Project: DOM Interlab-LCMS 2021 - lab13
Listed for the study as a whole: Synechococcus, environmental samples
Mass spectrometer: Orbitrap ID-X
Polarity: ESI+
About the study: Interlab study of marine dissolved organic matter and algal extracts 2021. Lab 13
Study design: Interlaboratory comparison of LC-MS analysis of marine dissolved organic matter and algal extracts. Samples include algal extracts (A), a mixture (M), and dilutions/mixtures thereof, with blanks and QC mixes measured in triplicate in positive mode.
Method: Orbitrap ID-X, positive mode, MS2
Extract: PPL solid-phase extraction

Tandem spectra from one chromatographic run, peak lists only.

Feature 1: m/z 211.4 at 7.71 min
55.1 90
69.1 101
85.1 108
89.0 156
93.2 419
95.1 277
95.2 428
105.2 500
107.2 632
109.2 311
109.2 370
115.1 84
119.2 627
123.2 122
129.1 130
133.2 841
137.2 999
151.2 455
151.3 447
161.3 739
173.5 275
179.2 266
179.3 384

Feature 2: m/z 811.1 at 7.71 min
95.2 69
146.8 90
146.9 85
155.3 71
158.3 86
172.3 283
173.0 61
173.5 152
173.5 70
190.3 148
199.1 64
233.7 68
251.8 68
256.8 76
267.4 72
275.4 75
283.9 73
317.4 122
330.3 82
330.5 70
342.6 136
351.5 69
360.6 999
361.6 161
391.4 73
397.3 73
406.9 72
421.6 77
438.2 73
577.5 70
619.8 73
646.1 85
776.1 80
811.2 212

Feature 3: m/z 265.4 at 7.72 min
97.1 373
107.2 438
145.2 246
149.2 265
159.2 259
159.3 275
163.2 999
177.3 261
187.3 456
205.3 468
205.3 564
219.4 281
233.3 329
247.4 389
265.4 236
265.4 691
265.5 342

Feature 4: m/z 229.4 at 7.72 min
55.1 67
83.2 473
93.2 453
95.2 259
97.2 285
109.2 218
111.2 999
119.2 553
133.2 465
137.2 491
139.2 532
143.2 205
151.3 257
155.3 390
161.3 673
171.3 825
179.3 464

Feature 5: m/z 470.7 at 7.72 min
345.5 524
359.5 488
363.5 356
377.5 382
377.5 641
387.5 374
391.5 377
395.5 401
405.6 842
419.6 547
423.5 469
423.6 697
437.6 456
437.6 999
437.7 257
455.6 387
455.6 644

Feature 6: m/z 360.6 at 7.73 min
81.2 106
95.2 478
98.2 76
98.2 153
112.2 105
123.2 213
135.3 46
140.2 484
155.3 262
158.3 214
172.3 999
173.3 76
190.3 342
324.6 97
342.6 185
360.6 641

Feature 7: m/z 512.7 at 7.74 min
173.5 487
385.5 529
399.5 341
403.5 523
417.6 691
427.6 373
427.6 354
435.6 391
445.6 888
445.6 549
449.6 362
459.6 341
459.7 375
463.6 381
463.6 886
463.7 395
464.6 371
477.6 999
477.7 795
478.7 550
478.7 205
495.7 672
495.7 439
496.7 456
512.7 234
512.7 287

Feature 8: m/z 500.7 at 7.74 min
345.5 336
373.5 179
373.5 349
387.5 389
391.5 359
401.5 360
405.6 529
415.6 339
419.5 374
433.6 661
433.6 409
437.6 344
447.6 358
451.6 359
451.6 639
465.6 999
465.7 478
466.6 429
483.7 502
484.7 231
500.7 186
500.8 190

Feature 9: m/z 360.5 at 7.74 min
81.2 77
95.2 415
98.2 62
98.2 136
102.2 33
112.2 90
123.2 217
135.3 35
140.2 476
155.3 297
158.3 201
172.3 999
190.3 329
324.6 88
342.6 187
360.6 797

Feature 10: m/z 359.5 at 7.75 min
81.2 112
95.2 408
98.2 135
123.2 196
140.2 404
155.3 254
158.3 201
172.3 999
173.5 99
190.3 298
265.4 96
283.4 75
311.4 102
324.6 99
325.5 97
342.6 196

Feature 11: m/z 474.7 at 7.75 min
173.5 579
289.4 424
303.4 309
331.4 431
349.5 572
363.5 396
377.5 350
381.5 601
391.5 493
395.5 345
399.5 311
409.6 999
423.6 459
427.6 702
441.6 767
445.6 333
459.7 296
460.7 239

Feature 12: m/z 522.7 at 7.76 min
110.2 186
173.5 257
385.5 101
395.5 85
409.6 99
413.5 147
427.6 144
434.8 168
441.6 110
441.6 114
445.6 185
445.6 126
455.6 110
459.6 102
459.7 97
469.7 89
473.6 175
473.7 201
487.6 170
487.7 332
487.7 123
488.7 140
490.7 89
491.6 190
491.7 151
504.8 162
505.7 177
505.7 323
506.7 115
506.7 112
522.7 112
522.7 253
522.8 153
522.8 178
522.8 133
522.9 999

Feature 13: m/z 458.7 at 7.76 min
285.4 284
303.4 291
331.4 346
345.5 393
349.5 380
363.5 610
373.5 264
377.5 361
381.5 331
391.5 693
395.6 337
405.6 378
409.6 991
423.6 999
423.6 368
441.6 513
458.7 123
458.7 161

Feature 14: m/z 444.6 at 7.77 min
285.4 155
289.4 361
303.4 361
317.4 445
335.4 416
349.5 753
363.5 342
363.5 318
367.5 414
377.5 713
377.5 480
381.5 432
395.5 999
395.6 428
409.6 978
409.6 641
427.6 610
444.7 174

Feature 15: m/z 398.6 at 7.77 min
131.2 668
243.3 423
261.4 434
271.4 402
289.4 549
303.4 797
317.5 371
321.5 676
331.4 592
335.5 538
349.5 999
363.5 922
363.5 419
381.5 907
381.6 356
398.6 452
398.7 172

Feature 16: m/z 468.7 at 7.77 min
173.5 397
355.5 367
359.5 376
373.5 550
373.5 570
391.5 496
401.5 378
401.6 650
405.6 361
415.6 379
419.5 608
419.6 637
433.6 575
433.6 999
433.7 232
451.6 707
451.6 680
468.7 312
468.7 460
468.7 335

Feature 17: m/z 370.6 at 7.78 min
215.3 436
233.3 464
233.3 485
261.4 642
275.4 458
275.4 762
279.4 418
293.4 540
293.4 593
303.4 569
307.5 476
321.4 515
321.5 999
335.5 878
353.5 442
353.5 883

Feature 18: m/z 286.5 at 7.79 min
95.2 162
97.2 86
123.2 31
140.2 332
158.3 999
237.3 33
286.5 71
286.5 31

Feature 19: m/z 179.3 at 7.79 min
55.1 174
56.0 129
57.0 56
67.1 299
69.1 97
72.0 47
79.1 170
81.1 55
81.2 221
85.1 543
91.1 481
93.2 167
95.2 175
103.1 46
105.1 48
105.2 813
113.2 239
115.1 145
119.2 905
123.2 179
133.2 771
137.2 535
146.8 78
151.3 260
161.3 492
166.2 52
179.2 189
179.3 999

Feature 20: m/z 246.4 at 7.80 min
55.1 295
55.1 138
73.1 66
91.1 115
97.2 999
101.1 952
105.2 110
107.2 205
115.2 340
119.2 293
133.2 426
137.2 115
137.2 480
151.3 894
161.3 289
169.3 279
173.5 126
179.3 733
197.3 560
205.3 119

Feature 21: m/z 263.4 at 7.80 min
119.2 274
123.2 101
143.2 247
147.2 263
157.3 336
161.3 320
175.2 322
175.3 319
189.2 121
189.3 290
203.3 453
203.3 726
217.3 328
231.3 293
231.3 236
245.4 356
249.3 161
263.4 223
263.4 999
263.4 244

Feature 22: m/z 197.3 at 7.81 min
55.1 619
67.1 276
69.1 91
73.1 95
81.2 251
85.1 84
91.1 460
93.2 345
95.2 267
101.1 373
107.2 269
109.2 257
113.1 45
114.1 56
119.2 616
123.2 65
123.2 454
133.2 440
137.2 402
137.2 999
151.3 362
165.3 306
179.3 426
197.3 482

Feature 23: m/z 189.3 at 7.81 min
91.1 82
95.0 23
105.2 154
119.2 189
131.2 112
133.2 91
145.2 85
147.2 152
147.2 183
147.3 75
161.3 118
171.3 123
174.3 83
189.2 45
189.3 117
189.3 216
189.3 138
189.3 999

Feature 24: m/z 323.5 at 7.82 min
161.3 154
175.2 160
185.3 157
189.3 179
203.3 293
217.3 165
231.3 88
231.3 233
245.4 315
249.3 447
263.3 999
263.4 257
264.3 168
273.4 175
291.3 192
291.4 161
292.4 144
305.4 162
323.5 335
323.5 152
323.6 197

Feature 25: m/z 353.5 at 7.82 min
189.3 315
203.3 316
217.3 410
217.3 360
231.3 167
231.3 300
235.3 343
249.3 201
263.3 999
263.4 397
263.4 293
277.4 334
279.4 321
291.3 420
296.4 297
307.4 329
321.5 325
323.4 267
324.5 320
339.5 534

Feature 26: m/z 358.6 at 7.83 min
189.2 26
203.3 66
214.4 56
229.4 103
231.3 27
231.3 63
249.4 59
256.5 79
263.4 92
277.3 30
281.4 67
281.4 74
291.4 76
309.4 79
309.4 86
323.5 93
341.5 64
358.6 999
358.6 57

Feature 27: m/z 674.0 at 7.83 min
84.1 6
173.5 16
173.5 53
176.3 166
177.3 21
199.3 7
206.3 52
227.9 7
234.3 23
497.9 7
515.7 7
561.7 10
561.8 7
575.7 10
585.9 12
585.9 211
586.9 83
589.8 11
593.7 9
606.8 9
621.8 8
638.9 7
639.9 8
656.0 7
674.0 999

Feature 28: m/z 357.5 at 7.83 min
177.3 569
191.3 725
203.3 612
205.3 755
219.3 831
247.3 674
263.4 644
265.4 884
279.4 737
281.4 612
281.4 777
309.4 999
309.4 642
323.5 977
341.5 784
341.5 737

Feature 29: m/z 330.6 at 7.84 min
214.4 56
229.4 102
256.5 14
263.4 22
330.6 999

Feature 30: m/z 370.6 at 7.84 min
217.3 421
231.3 223
235.3 503
245.3 457
249.4 403
263.4 608
277.4 769
277.4 395
295.4 569
305.4 432
305.4 375
309.4 486
323.4 999
323.5 400
337.5 686
337.5 455
355.5 753
